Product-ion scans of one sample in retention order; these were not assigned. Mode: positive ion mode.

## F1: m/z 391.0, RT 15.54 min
mass/charge        RelativeIntensity
112.6              0.03
148.9              1.00
165.8              0.02
166.7              0.47
180.7              0.02
259.7              0.06
260.5              0.17
278.6              0.68
381.6              0.02
390.6              0.03

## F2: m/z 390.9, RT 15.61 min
mass/charge        RelativeIntensity
112.5              0.04
148.9              1.00
162.9              0.04
166.7              0.49
180.6              0.02
259.8              0.07
260.5              0.17
278.6              0.77
372.7              0.02
391.0              0.02

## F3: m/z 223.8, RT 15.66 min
mass/charge        RelativeIntensity
206.9              1.00
223.8              0.93

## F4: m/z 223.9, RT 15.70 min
mass/charge        RelativeIntensity
206.9              0.83
223.8              1.00

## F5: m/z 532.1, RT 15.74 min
mass/charge        RelativeIntensity
228.9              0.51
230.0              0.20
254.9              0.06
302.0              0.28
303.0              0.33
307.9              1.00
308.8              0.26
321.7              0.08
325.1              0.79
325.9              0.44
326.6              0.06
338.3              0.09
339.4              0.41
340.3              0.08
375.9              0.29
377.0              0.79
378.1              0.09
398.8              0.13
399.9              0.22
459.1              0.09
485.9              0.12
493.4              0.12
503.9              0.06
513.0              0.13
514.0              0.13
514.9              0.39
523.5              0.16
532.0              0.22

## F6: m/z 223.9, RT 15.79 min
mass/charge        RelativeIntensity
206.9              0.92
223.8              1.00

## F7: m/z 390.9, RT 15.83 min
mass/charge        RelativeIntensity
112.5              0.05
148.9              1.00
162.9              0.03
166.6              0.43
180.7              0.04
258.6              0.02
260.4              0.18
278.7              0.80
373.0              0.03
391.0              0.04

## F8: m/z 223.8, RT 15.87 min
mass/charge        RelativeIntensity
206.9              0.88
223.8              1.00

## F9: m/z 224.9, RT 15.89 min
mass/charge        RelativeIntensity
206.9              0.60
207.9              0.21
222.9              0.03
224.8              1.00

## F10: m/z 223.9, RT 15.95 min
mass/charge        RelativeIntensity
206.9              0.89
223.8              1.00

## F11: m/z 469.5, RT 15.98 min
mass/charge        RelativeIntensity
171.0              0.15
213.1              0.10
220.9              0.13
245.7              1.00
246.3              0.03
273.4              0.13
322.7              0.02
341.3              0.09
350.9              0.06
354.9              0.13
367.1              0.10
396.1              0.22
399.0              0.13
407.9              0.25
410.6              0.05
418.8              0.15
423.9              0.04
424.9              0.15
425.8              0.19
439.8              0.34
443.7              0.42
460.1              0.46
469.8              0.57

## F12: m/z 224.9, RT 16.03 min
mass/charge        RelativeIntensity
206.9              0.67
207.9              0.17
224.8              1.00

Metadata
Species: Pseudomonas aeruginosa
Instrument: LCQ Advantage
Run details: treatment: taurolithocholic acid (TLCA); strain: PA14
Data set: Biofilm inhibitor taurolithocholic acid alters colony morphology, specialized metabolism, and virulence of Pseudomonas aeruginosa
